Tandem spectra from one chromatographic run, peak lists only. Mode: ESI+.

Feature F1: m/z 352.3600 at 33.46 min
[
95.1297, 4
97.0534, 26
111.0946, 20
123.1236, 4
125.0865, 17
128.0983, 7
137.0887, 5
139.1736, 12
141.1216, 4
142.0891, 13
151.1680, 7
153.1564, 6
156.1555, 21
165.1333, 4
170.1251, 24
184.1574, 47
198.1505, 68
208.1796, 4
212.1447, 71
226.1986, 92
240.2117, 96
241.1281, 4
254.1996, 94
268.2523, 96
282.2925, 100
293.2531, 4
294.3390, 7
296.2845, 66
310.3209, 46
316.3935, 10
317.3367, 9
321.3320, 6
322.3893, 6
333.6552, 6
334.3380, 84
335.2995, 34
]

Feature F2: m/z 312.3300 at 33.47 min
[
74.0415, 1
95.1270, 3
97.0899, 9
121.1466, 2
123.1364, 2
137.1709, 2
149.1645, 1
153.1911, 1
154.1767, 1
167.1692, 2
172.0674, 2
177.2028, 2
185.2370, 1
200.2219, 2
204.1818, 1
222.2654, 4
240.9570, 2
247.2883, 3
253.1102, 7
255.2852, 2
256.3174, 100
257.2872, 4
267.3265, 2
269.3391, 10
284.1751, 7
294.3002, 58
295.3545, 28
]

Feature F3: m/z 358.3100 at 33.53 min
[
155.1633, 2
175.1860, 3
184.9605, 2
189.2205, 3
190.1449, 5
192.2357, 2
200.1791, 2
202.2501, 2
203.1564, 6
204.2629, 2
205.1729, 2
227.2278, 2
231.2588, 5
232.2535, 3
245.2833, 3
246.1705, 8
270.2457, 3
272.2010, 2
273.2786, 10
274.3166, 17
281.2978, 2
283.2899, 2
285.2504, 2
298.2580, 8
299.1030, 2
300.3677, 6
302.2860, 22
303.2559, 2
312.3776, 8
313.3062, 12
316.3524, 5
322.3084, 7
323.3524, 5
330.2616, 4
340.3853, 100
341.3305, 32
]

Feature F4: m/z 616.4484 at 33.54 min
[
415.2850, 6
431.4292, 7
446.4757, 9
460.4572, 11
461.4481, 12
476.4538, 48
477.4668, 21
487.5500, 9
502.3816, 12
503.4742, 85
504.5061, 38
515.5161, 36
516.4849, 13
517.4647, 63
518.4399, 22
529.4532, 53
530.5921, 7
531.3403, 6
544.4480, 6
553.4169, 14
556.5660, 20
557.5356, 6
558.4155, 26
559.3538, 12
560.3692, 10
562.8350, 7
570.5839, 6
571.5090, 23
574.3442, 7
580.5524, 15
581.5244, 11
584.6630, 9
597.7346, 38
598.5869, 100
599.4443, 58
607.5469, 11
]

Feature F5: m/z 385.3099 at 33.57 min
[
85.0865, 2
189.0842, 10
217.1542, 100
241.1740, 1
259.2375, 1
301.3543, 1
323.3820, 4
324.3603, 3
325.3761, 5
329.3647, 2
339.3821, 3
340.3854, 1
341.3974, 1
349.2327, 1
354.4399, 1
357.4411, 2
366.4305, 6
367.3731, 18
368.2881, 2
]

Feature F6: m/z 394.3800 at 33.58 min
[
109.1255, 6
137.1738, 3
139.0849, 2
149.1428, 2
151.1541, 4
165.2056, 3
166.2058, 3
212.2075, 2
222.2140, 3
253.2412, 2
263.2690, 2
268.2129, 2
278.2587, 2
282.3460, 5
292.2838, 3
296.3634, 2
309.1701, 2
335.3877, 8
336.3773, 40
337.3141, 2
348.3848, 3
350.4197, 4
359.4315, 8
376.4185, 100
377.3572, 66
378.2258, 4
]

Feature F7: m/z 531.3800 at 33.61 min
[
418.3487, 1
419.2614, 7
468.5381, 2
471.5158, 2
473.4390, 5
474.4886, 11
475.3427, 100
476.4460, 1
495.3185, 2
496.3842, 1
512.5930, 1
513.5128, 17
514.5204, 3
]

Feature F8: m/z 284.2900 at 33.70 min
[
109.1359, 3
114.0450, 2
125.1635, 2
133.0636, 2
140.1013, 2
159.1525, 2
164.9015, 4
166.1816, 7
167.2146, 2
179.1925, 2
202.2089, 9
212.2093, 2
214.2301, 5
223.1927, 5
224.2671, 9
225.2246, 4
227.2400, 12
237.2104, 2
241.2593, 3
243.1624, 2
247.3100, 2
249.2386, 11
256.2832, 4
266.2597, 100
267.2480, 34
]

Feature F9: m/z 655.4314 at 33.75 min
[
195.0460, 7
226.2607, 10
227.2158, 11
228.2279, 6
313.2146, 7
323.1807, 10
328.4046, 48
337.2617, 8
370.3395, 15
371.2111, 10
385.1985, 7
393.3043, 8
461.3125, 9
482.0330, 7
491.3807, 7
493.4093, 8
523.4288, 12
543.4086, 6
555.7961, 10
570.1100, 10
579.6776, 7
581.4578, 11
595.6042, 35
596.5010, 7
597.4373, 26
598.5648, 7
599.4223, 33
609.3761, 12
610.5201, 25
611.5728, 6
617.5298, 9
621.6552, 11
623.6396, 13
636.7541, 35
637.5266, 100
638.4665, 75
]

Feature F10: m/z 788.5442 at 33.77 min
[
184.0444, 18
185.1304, 2
227.2093, 3
309.2314, 2
465.3990, 1
480.2903, 1
482.2574, 1
504.3870, 2
549.1995, 1
573.6945, 1
602.7407, 2
603.5990, 100
604.5151, 2
619.9518, 2
629.7355, 1
632.4370, 1
634.5959, 6
674.5050, 2
675.6777, 9
676.6378, 7
701.5021, 2
702.9261, 3
703.6283, 1
711.7079, 1
728.0076, 2
728.9260, 1
729.7443, 3
730.6289, 1
744.5471, 1
745.5826, 2
752.6606, 11
753.5343, 1
754.6879, 25
756.0481, 1
770.5846, 89
771.5648, 8
]

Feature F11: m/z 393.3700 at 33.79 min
[
109.0828, 10
111.1203, 3
113.1077, 3
123.0838, 8
125.0890, 2
136.0047, 2
137.0743, 6
139.0915, 3
149.0102, 4
150.0784, 3
151.0893, 9
165.0987, 7
179.1157, 3
193.1211, 4
207.1783, 4
249.2214, 3
253.2820, 2
263.1187, 4
267.3119, 2
279.2126, 3
280.1841, 3
281.1979, 7
295.3292, 3
309.2836, 4
317.2966, 3
323.2832, 3
333.3664, 5
335.3464, 74
337.2437, 8
349.4079, 3
351.3765, 9
357.3720, 11
361.3454, 3
374.3004, 4
375.3421, 100
376.2665, 62
]

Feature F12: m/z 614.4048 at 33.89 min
[
286.3399, 9
287.3167, 3
328.3177, 5
357.1949, 6
358.1112, 3
359.0816, 3
363.3261, 8
385.4168, 8
415.3466, 4
429.5017, 4
431.4501, 5
473.3831, 22
475.4898, 100
476.4601, 5
477.5006, 2
490.7423, 3
491.4169, 55
492.0544, 2
501.6812, 3
502.4813, 52
513.4120, 2
515.4199, 4
542.8114, 2
543.5268, 37
554.5250, 2
556.5645, 4
557.5539, 3
558.5215, 4
568.7478, 3
569.6123, 3
578.7235, 2
579.6069, 3
595.7373, 5
596.6986, 17
597.4923, 39
598.4426, 2
]

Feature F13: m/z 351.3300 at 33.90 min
[
85.0890, 3
109.0587, 12
111.0484, 6
113.1442, 3
123.1134, 11
125.1198, 5
127.1241, 3
137.0883, 9
139.1427, 4
141.0396, 4
151.1487, 13
153.1670, 4
155.0404, 5
165.1518, 12
183.1908, 5
197.1968, 5
207.1918, 9
211.2385, 5
221.1948, 7
225.2182, 7
235.2558, 7
239.1995, 8
249.1835, 10
253.1834, 10
263.2191, 5
267.2572, 13
277.3215, 4
281.2692, 7
291.1666, 4
293.2831, 8
295.3446, 10
305.3792, 12
315.3354, 17
321.3170, 3
333.3322, 100
334.2297, 5
]

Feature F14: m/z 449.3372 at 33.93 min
[
109.1223, 4
123.1173, 5
125.0850, 2
137.0616, 3
140.0655, 4
151.1876, 4
155.1702, 1
179.2100, 2
181.2001, 2
193.2397, 2
217.2537, 2
247.2487, 14
281.3477, 3
325.0633, 1
327.3941, 2
339.3224, 2
351.4021, 2
361.4485, 2
364.4195, 2
365.2570, 3
373.4290, 3
389.4475, 9
393.2334, 7
405.4881, 3
407.3303, 2
421.4363, 13
431.4803, 100
432.3451, 7
433.1082, 1
]

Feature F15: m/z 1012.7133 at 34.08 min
[
227.1741, 100
227.9702, 2
255.2637, 1
271.2769, 3
283.2853, 25
315.3746, 1
359.3486, 3
443.5251, 1
513.5441, 1
557.4852, 1
769.5874, 2
813.7670, 1
897.0732, 1
925.8679, 1
927.7665, 2
962.1407, 1
994.5266, 2
995.7642, 12
1003.6453, 1
]

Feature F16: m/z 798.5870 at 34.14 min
[
184.0583, 5
390.3785, 14
409.3108, 16
449.3821, 8
474.4235, 6
475.3354, 7
514.4795, 6
515.2667, 7
518.4116, 6
530.3619, 5
532.5186, 7
559.2788, 6
613.6339, 27
626.5389, 7
656.6599, 7
657.7664, 34
659.6025, 6
665.3447, 12
666.5836, 11
686.7933, 10
696.7467, 5
710.7332, 8
713.4589, 24
714.4849, 14
735.9005, 5
738.6719, 9
739.5599, 51
740.7106, 15
746.6233, 6
755.5369, 9
762.7678, 13
764.7460, 18
766.6909, 10
767.9049, 7
780.7075, 100
781.7257, 13
]

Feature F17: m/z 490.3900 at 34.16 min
[
273.1575, 20
305.1239, 5
329.2323, 6
347.3159, 1
364.3361, 2
377.2029, 1
378.2068, 1
389.4273, 1
391.2206, 11
427.3237, 2
429.7453, 1
430.4745, 2
431.4885, 3
432.5071, 2
433.8159, 4
434.4447, 3
445.4515, 3
454.5377, 3
455.4191, 8
471.5685, 4
472.5565, 22
473.3845, 100
474.0564, 2
]

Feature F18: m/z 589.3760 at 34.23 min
[
375.3152, 4
413.3897, 6
419.4604, 5
423.1291, 4
435.4501, 4
459.4598, 8
473.3716, 4
475.3052, 4
476.4948, 5
477.4348, 22
484.4905, 7
487.4102, 5
499.5905, 8
501.4093, 5
502.4812, 4
504.4552, 10
513.5296, 6
515.4963, 15
517.6132, 4
526.5628, 28
529.3247, 40
530.6191, 39
531.5958, 34
532.4981, 5
533.5524, 23
543.4979, 11
544.6688, 24
545.6519, 7
552.9578, 7
553.7437, 10
557.4462, 5
561.6011, 4
570.6353, 20
571.5564, 100
572.6286, 13
574.5076, 6
]

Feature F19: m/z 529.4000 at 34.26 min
[
267.2872, 3
292.2555, 21
293.3000, 5
363.3931, 3
391.3774, 3
398.3665, 4
403.4040, 6
407.5005, 4
413.3253, 3
417.3979, 9
429.5233, 3
443.5406, 3
444.5245, 6
445.3299, 3
447.5007, 10
455.4388, 13
456.4776, 5
466.5247, 4
469.4218, 11
471.5402, 13
472.7296, 10
473.3814, 92
474.1413, 4
483.4988, 11
484.5436, 6
485.5501, 5
487.5376, 5
492.9259, 4
493.5984, 6
494.7098, 4
495.5749, 4
497.4386, 5
499.5356, 3
511.5014, 88
512.5042, 100
513.5091, 5
]

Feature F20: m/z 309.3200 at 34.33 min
[
69.0778, 8
95.1017, 21
109.1245, 47
123.1673, 34
125.0871, 7
137.1113, 14
153.1696, 8
165.2082, 22
169.2154, 18
177.0935, 4
183.1545, 4
189.1779, 3
209.2575, 4
222.2020, 2
224.1713, 5
234.2704, 6
237.2784, 3
239.2435, 5
249.3043, 3
251.2373, 8
273.3072, 19
290.2584, 2
291.3406, 100
]

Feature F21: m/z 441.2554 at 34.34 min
[
207.0029, 1
231.1696, 1
233.2003, 2
235.1820, 1
273.1555, 1
275.2570, 2
283.2578, 1
299.2523, 1
311.3636, 2
315.1927, 6
327.3979, 3
329.2237, 3
339.2722, 4
357.3037, 2
367.2826, 3
381.2926, 2
383.3116, 1
385.2455, 100
386.1107, 3
395.3684, 23
406.4792, 1
413.4356, 3
422.4951, 3
423.4197, 13
424.4549, 14
]

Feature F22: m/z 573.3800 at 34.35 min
[
286.3052, 2
435.3460, 1
461.5274, 2
475.5126, 2
488.4797, 1
499.5570, 1
510.4432, 1
513.4785, 2
515.5047, 4
516.4191, 1
517.3833, 11
527.5540, 1
528.5319, 1
529.4362, 2
530.5846, 2
531.4298, 7
537.3632, 2
554.8172, 12
555.4760, 100
556.3979, 5
]

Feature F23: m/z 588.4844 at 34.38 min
[
232.2833, 3
300.3077, 4
399.4217, 4
441.3393, 3
447.4602, 4
449.5392, 7
457.7569, 5
470.4207, 3
473.7071, 4
475.4860, 6
476.4616, 5
483.3773, 18
489.5990, 5
497.5455, 3
503.5487, 7
514.5575, 3
516.5609, 5
524.8852, 5
525.6184, 9
526.5391, 5
528.3908, 22
529.2338, 7
530.5489, 100
531.5414, 6
532.4642, 21
543.4197, 89
544.4707, 10
546.5236, 3
552.5839, 5
553.5714, 12
556.6057, 6
558.6110, 10
560.6311, 6
570.5458, 93
571.4888, 25
580.0759, 6
]

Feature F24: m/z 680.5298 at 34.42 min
[
199.1104, 65
227.1864, 100
243.2729, 1
271.1860, 1
359.3462, 2
383.1865, 2
491.4949, 4
495.5703, 1
537.5864, 1
544.4745, 2
595.2681, 1
599.6398, 1
604.6539, 1
617.7858, 2
620.5460, 3
621.4949, 1
622.6128, 2
624.4778, 2
635.6664, 1
645.6693, 3
648.5068, 1
661.7648, 1
662.6315, 11
663.6505, 11
668.9103, 1
]

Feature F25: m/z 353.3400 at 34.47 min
[
93.0702, 4
95.0855, 38
97.0647, 5
97.1012, 41
99.0803, 8
107.0855, 23
109.1011, 100
111.0804, 4
111.1168, 36
115.0752, 8
121.1010, 20
123.1166, 45
125.0959, 29
125.1322, 11
127.1116, 8
135.1165, 21
137.1322, 24
139.1112, 6
141.1271, 4
149.1323, 44
151.1479, 29
155.1432, 4
163.1479, 14
165.1632, 6
167.1425, 6
177.1643, 7
179.1787, 4
191.1792, 19
193.1945, 3
205.1946, 3
233.2236, 4
277.2903, 4
297.2038, 4
317.3199, 10
335.3327, 8
353.3386, 62
]

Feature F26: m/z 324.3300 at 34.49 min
[
123.0822, 6
125.0722, 4
137.1071, 8
158.1536, 4
163.1797, 4
166.2121, 4
179.2040, 11
180.1257, 4
185.1841, 7
198.2404, 4
208.1873, 8
212.2242, 5
222.2281, 4
226.1721, 16
235.2407, 11
240.2343, 16
245.1508, 4
248.2676, 8
249.8398, 6
254.2366, 12
264.1617, 14
266.1739, 9
267.1887, 14
268.3335, 18
269.1845, 7
279.1917, 43
280.1727, 10
282.3470, 91
289.3172, 5
291.2799, 14
292.3297, 7
294.3509, 6
296.2242, 8
306.2258, 100
307.2781, 17
315.3159, 4
]

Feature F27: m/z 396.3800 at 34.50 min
[
97.1153, 4
137.1473, 5
138.1553, 3
140.1372, 4
152.1905, 4
157.8640, 2
165.1946, 7
169.1555, 2
180.2094, 2
200.2449, 5
253.3159, 2
254.2709, 3
267.3159, 3
270.3177, 4
322.2935, 3
336.4189, 11
337.3605, 6
339.3745, 13
340.3128, 34
352.4244, 8
359.4288, 3
360.4199, 12
377.4635, 25
378.4312, 100
379.3465, 20
]

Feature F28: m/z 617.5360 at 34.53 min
[
98.0964, 3
109.1007, 3
121.1013, 4
140.1434, 6
140.9969, 2
170.9793, 3
212.1020, 3
220.8543, 3
292.1995, 4
295.3211, 3
363.1733, 7
377.3118, 3
530.4307, 100
543.4467, 3
565.9830, 3
585.3194, 3
601.8934, 2
]

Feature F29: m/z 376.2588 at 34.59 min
[
109.1447, 11
113.0503, 6
115.1434, 5
123.0533, 15
152.1287, 6
165.1240, 7
179.1456, 6
189.2123, 5
221.2234, 6
236.2280, 6
250.2179, 15
252.2208, 7
263.2541, 5
264.2372, 9
266.1889, 5
271.2010, 7
273.3070, 5
278.2037, 5
283.3478, 8
291.2531, 5
292.2704, 13
293.2448, 46
302.2717, 25
306.3393, 7
313.2754, 7
316.0989, 13
317.3797, 13
319.1592, 8
320.2078, 8
330.3432, 6
332.2769, 11
340.1850, 7
341.3125, 14
348.2800, 9
358.4074, 100
359.2789, 23
]

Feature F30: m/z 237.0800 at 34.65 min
[
116.9680, 52
134.9785, 8
152.9891, 2
195.0361, 100
237.0833, 13
]

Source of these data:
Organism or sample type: Homo sapiens
Instrument: LTQ Orbitrap Velos
Treatment: mock infection
Method: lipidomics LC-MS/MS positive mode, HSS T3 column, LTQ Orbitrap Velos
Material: primary human airway epithelial cells
Time: 36 h
Data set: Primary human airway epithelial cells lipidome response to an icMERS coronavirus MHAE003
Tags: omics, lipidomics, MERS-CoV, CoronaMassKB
